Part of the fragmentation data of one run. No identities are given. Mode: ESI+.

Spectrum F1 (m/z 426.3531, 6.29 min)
85.0295   18.6, 85.1060   12.4, 98.0939   10.4, 109.1044   9.1, 168.0685   11.1, 172.0981   10.1, 254.0853   11.4, 270.1842   10.4, 286.1552   10.7, 317.1755   16.0, 353.9189   10.4, 358.2257   11.1, 424.3384   16.6, 426.3560   100.0

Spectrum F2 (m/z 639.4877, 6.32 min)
321.2115   9.7, 322.2145   5.9, 337.1017   5.8, 339.1484   4.4, 339.2185   92.1, 340.2238   17.3, 341.2245   5.0, 357.2305   100.0, 358.2335   19.0, 359.2376   6.5, 375.1540   3.2, 375.2405   42.7, 376.2414   21.7, 639.4861   86.9

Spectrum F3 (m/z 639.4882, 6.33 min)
158.0267   3.2, 172.0692   3.7, 198.9220   3.4, 307.1696   3.3, 321.2097   19.0, 339.2200   88.7, 340.2228   17.1, 357.2288   100.0, 358.2334   19.9, 375.2376   28.3, 375.7926   3.3, 376.2383   5.1, 495.4404   4.4, 639.4840   57.2

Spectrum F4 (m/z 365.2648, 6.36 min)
147.1233   6.5, 183.1133   6.2, 228.2054   6.5, 236.9974   5.3, 237.2160   4.7, 271.9339   4.4, 293.1279   3.3, 299.6943   6.5, 323.1936   4.2, 323.3648   3.9, 345.7385   5.6, 363.2428   5.6, 363.6502   3.9, 365.2644   100.0

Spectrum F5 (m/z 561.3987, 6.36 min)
75.0454   4.8, 99.1203   6.9, 163.0985   6.1, 180.9935   7.1, 184.0719   13.1, 245.9482   5.9, 341.1498   4.6, 358.8376   4.6, 359.0223   5.3, 459.5279   6.1, 469.1346   4.8, 502.2229   4.6, 542.3434   6.1, 561.4022   100.0

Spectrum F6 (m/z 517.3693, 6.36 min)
95.0913   7.1, 104.1079   14.9, 124.9997   11.4, 166.0608   7.6, 184.0718   80.2, 239.0160   5.9, 313.2747   7.5, 344.2584   6.1, 357.1286   5.7, 373.7645   6.9, 418.7444   5.7, 487.5490   6.2, 499.2985   5.7, 517.3742   100.0

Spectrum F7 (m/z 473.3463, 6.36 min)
115.0725   5.6, 174.0292   7.3, 225.0877   6.6, 233.1706   5.6, 234.1740   5.9, 299.2535   10.0, 316.1282   5.6, 332.1833   7.3, 400.2497   5.6, 406.0203   7.1, 431.0324   6.6, 440.2512   6.6, 447.2515   5.9, 473.3447   100.0

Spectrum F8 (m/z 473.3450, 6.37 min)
149.0854   4.7, 159.9417   4.5, 187.0359   8.2, 245.1096   4.5, 286.2469   4.7, 296.2092   4.5, 301.0424   7.6, 404.4951   5.2, 435.7267   6.8, 437.2089   4.9, 438.1647   8.5, 460.0381   4.5, 461.3185   4.5, 473.3435   100.0

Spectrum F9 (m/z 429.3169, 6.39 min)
82.9457   10.0, 114.9545   9.7, 154.9345   10.7, 180.9618   11.1, 186.0051   12.1, 251.1148   9.7, 289.1299   10.0, 350.9057   11.1, 375.0098   13.5, 409.2726   17.3, 426.3547   25.6, 427.2414   13.8, 427.3579   45.7, 429.3167   100.0

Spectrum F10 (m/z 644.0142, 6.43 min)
270.3005   7.5, 281.0479   12.5, 299.0131   7.8, 310.1937   7.8, 342.3008   7.5, 402.2930   7.8, 432.3692   8.3, 442.3312   7.5, 553.8190   10.8, 574.3788   12.2, 576.3754   7.8, 609.3057   8.3, 610.0241   8.3, 644.0098   100.0

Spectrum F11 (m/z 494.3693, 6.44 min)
74.9572   9.1, 104.1072   51.5, 115.9642   7.7, 125.0001   26.4, 136.0071   11.4, 184.0456   9.6, 184.0724   100.0, 185.0845   7.5, 215.1282   7.3, 232.0400   7.7, 322.3453   17.3, 340.3624   15.5, 355.3531   7.3, 419.2657   7.3

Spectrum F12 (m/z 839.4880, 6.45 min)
92.9112   10.7, 138.0565   12.6, 144.0654   10.4, 186.0748   18.6, 200.9672   16.4, 204.0840   100.0, 264.2692   22.6, 265.2720   16.4, 366.1334   28.6, 660.7193   11.3, 677.9756   12.0, 684.6630   10.7, 757.4737   11.3, 837.4649   17.0

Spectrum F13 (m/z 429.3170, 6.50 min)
90.9729   5.9, 112.9908   7.1, 134.0972   7.3, 137.0980   7.8, 165.0745   6.4, 167.1862   6.4, 224.8787   6.4, 240.1308   6.4, 371.1921   10.0, 381.1891   7.8, 397.7156   8.5, 419.7508   7.1, 427.3696   14.7, 429.3188   100.0

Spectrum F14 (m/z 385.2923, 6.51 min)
95.0208   9.1, 163.1345   9.4, 184.0733   8.7, 214.1124   8.4, 239.9442   10.7, 257.0082   9.7, 283.1554   8.7, 337.2899   8.1, 347.0911   10.4, 358.1974   8.7, 367.2253   7.8, 371.0135   8.1, 383.2569   10.4, 385.2905   100.0

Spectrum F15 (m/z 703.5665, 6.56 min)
125.0008   11.8, 184.0721   100.0, 185.0728   6.5, 268.3156   5.3, 270.0398   8.1, 282.2776   6.3, 306.7871   5.3, 345.8433   5.5, 538.5302   5.9, 633.3584   6.7, 644.0255   23.8, 648.5534   6.3, 671.4313   5.1, 703.5654   8.7

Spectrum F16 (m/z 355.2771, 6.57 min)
77.0061   10.0, 82.9474   10.3, 100.0659   11.0, 125.0986   6.2, 209.1001   10.0, 220.9551   8.3, 223.0921   8.3, 246.9374   6.2, 252.8785   9.0, 263.2296   7.9, 290.3540   9.7, 325.0327   6.2, 353.3554   6.5, 355.2816   100.0

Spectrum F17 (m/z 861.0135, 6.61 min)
168.0619   14.4, 186.0731   12.8, 204.0858   100.0, 264.2693   24.2, 282.2831   19.5, 292.3022   22.8, 366.1327   38.6, 512.1923   13.8, 666.6306   12.4, 682.6412   19.1, 683.6617   13.8, 785.9271   13.1, 857.9720   19.5, 858.9757   32.5

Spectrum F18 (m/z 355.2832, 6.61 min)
77.0066   54.9, 128.0610   43.1, 137.1285   52.9, 176.0430   64.7, 221.2274   43.1, 245.2347   96.1, 265.2455   76.5, 275.1568   51.0, 295.2734   60.8, 313.2956   100.0, 314.3032   49.0, 318.2147   94.1, 331.2993   96.1, 335.0045   54.9

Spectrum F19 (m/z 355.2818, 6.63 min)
80.9492   5.7, 85.0326   11.3, 95.0844   5.5, 105.0349   5.5, 113.0707   6.5, 147.0813   7.5, 179.1825   7.1, 197.1141   5.5, 232.1248   8.7, 245.2192   5.9, 263.2313   11.1, 302.0306   5.7, 338.2758   6.1, 355.2790   100.0

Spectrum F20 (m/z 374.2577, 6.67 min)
81.0734   12.5, 91.0428   8.3, 99.0206   10.9, 149.0122   29.7, 197.1245   20.3, 198.0201   8.3, 223.0328   8.3, 243.1393   16.7, 263.2312   12.2, 337.0664   8.1, 337.2009   31.8, 337.2688   14.3, 355.2156   11.2, 374.2568   100.0

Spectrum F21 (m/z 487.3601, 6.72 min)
155.0623   2.5, 184.0508   2.3, 236.8009   2.2, 264.2765   2.7, 301.2496   2.6, 304.1598   2.7, 313.2218   2.5, 313.2742   13.2, 355.9153   2.2, 395.2311   2.5, 445.2556   2.2, 469.7691   2.9, 477.7177   2.5, 487.3580   100.0

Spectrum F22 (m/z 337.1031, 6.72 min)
137.1308   8.4, 172.9843   6.1, 184.0688   7.4, 185.0304   8.4, 213.0500   8.8, 251.0094   6.8, 272.0694   6.1, 296.1411   7.1, 303.2326   6.1, 308.1253   9.1, 320.3006   7.1, 335.2600   8.1, 335.3250   6.4, 337.1025   100.0

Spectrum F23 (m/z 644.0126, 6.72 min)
217.0224   10.5, 270.3182   9.6, 308.0849   8.7, 337.2073   11.7, 338.1029   12.0, 423.1659   9.6, 445.2415   9.9, 455.1856   9.0, 502.2851   10.8, 588.4098   10.2, 597.0966   8.7, 642.4452   12.0, 642.4874   15.0, 644.0104   100.0

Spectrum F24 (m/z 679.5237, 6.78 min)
184.0712   100.0, 185.0763   8.0, 204.0742   6.8, 308.2955   18.7, 338.1237   6.8, 520.5074   10.7, 535.4606   7.4, 536.4819   7.4, 537.4902   21.7, 538.5173   76.9, 538.9926   9.6, 539.5231   53.9, 677.4075   14.3, 677.5639   21.3

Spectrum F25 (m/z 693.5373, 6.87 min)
135.1160   14.5, 184.0692   17.1, 266.2799   10.4, 306.2769   9.2, 308.2542   9.2, 308.2924   10.9, 549.4835   17.8, 550.5177   15.2, 551.5101   11.6, 552.5361   100.0, 553.5364   27.7, 554.5333   21.8, 579.0156   10.2, 691.5474   14.0

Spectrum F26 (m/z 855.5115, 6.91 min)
126.0557   15.5, 138.0542   19.4, 144.0612   10.1, 168.0668   12.5, 186.0748   24.1, 204.0842   100.0, 300.3020   11.0, 351.1494   12.3, 366.1256   16.4, 528.1958   10.3, 652.6362   11.0, 670.6271   19.4, 853.5827   11.2, 853.6819   12.3

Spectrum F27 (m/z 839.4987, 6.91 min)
126.0545   25.2, 138.0534   23.7, 144.0642   12.3, 168.0628   12.0, 186.0747   24.6, 190.9990   12.9, 204.0872   100.0, 264.2722   37.9, 366.1385   34.4, 367.1474   12.9, 382.1445   9.5, 512.2010   12.9, 602.5855   12.9, 604.3803   13.2

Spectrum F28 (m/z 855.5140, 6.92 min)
126.0532   10.8, 138.0544   14.9, 168.0636   20.1, 186.0744   24.1, 204.0853   100.0, 205.0920   10.3, 264.2702   14.2, 300.2981   7.0, 351.1432   9.5, 366.1410   16.7, 367.1385   8.3, 652.6202   10.0, 670.6331   19.6, 671.6282   6.9

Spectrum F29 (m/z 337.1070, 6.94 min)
112.0737   48.9, 133.0049   42.5, 167.0435   57.4, 181.0795   44.7, 184.0526   51.0, 184.0733   70.2, 213.0332   40.4, 245.9074   48.9, 273.0025   40.4, 286.0338   65.9, 335.2372   87.2, 335.3449   100.0

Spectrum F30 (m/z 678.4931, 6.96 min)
184.0733   100.0, 278.2558   7.7, 308.2939   8.1, 476.8932   7.3, 520.5165   9.8, 535.4871   9.4, 536.5027   12.8, 537.4859   55.4, 538.5193   77.6, 539.5182   36.1, 540.5063   7.3, 639.2794   9.2, 656.8594   9.2, 678.4863   15.3

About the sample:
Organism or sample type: Homo sapiens
Instrument: impact
Study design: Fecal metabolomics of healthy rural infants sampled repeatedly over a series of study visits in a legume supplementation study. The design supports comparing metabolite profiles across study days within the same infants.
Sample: clinical group: healthy; material: feces; method: C18 reverse phase, ESI positive, Maxis Impact HD; time: day 2; extract: ethanol-water (9:1)
Data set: Malawi Legume Study
Tags: Stool, metabolomics
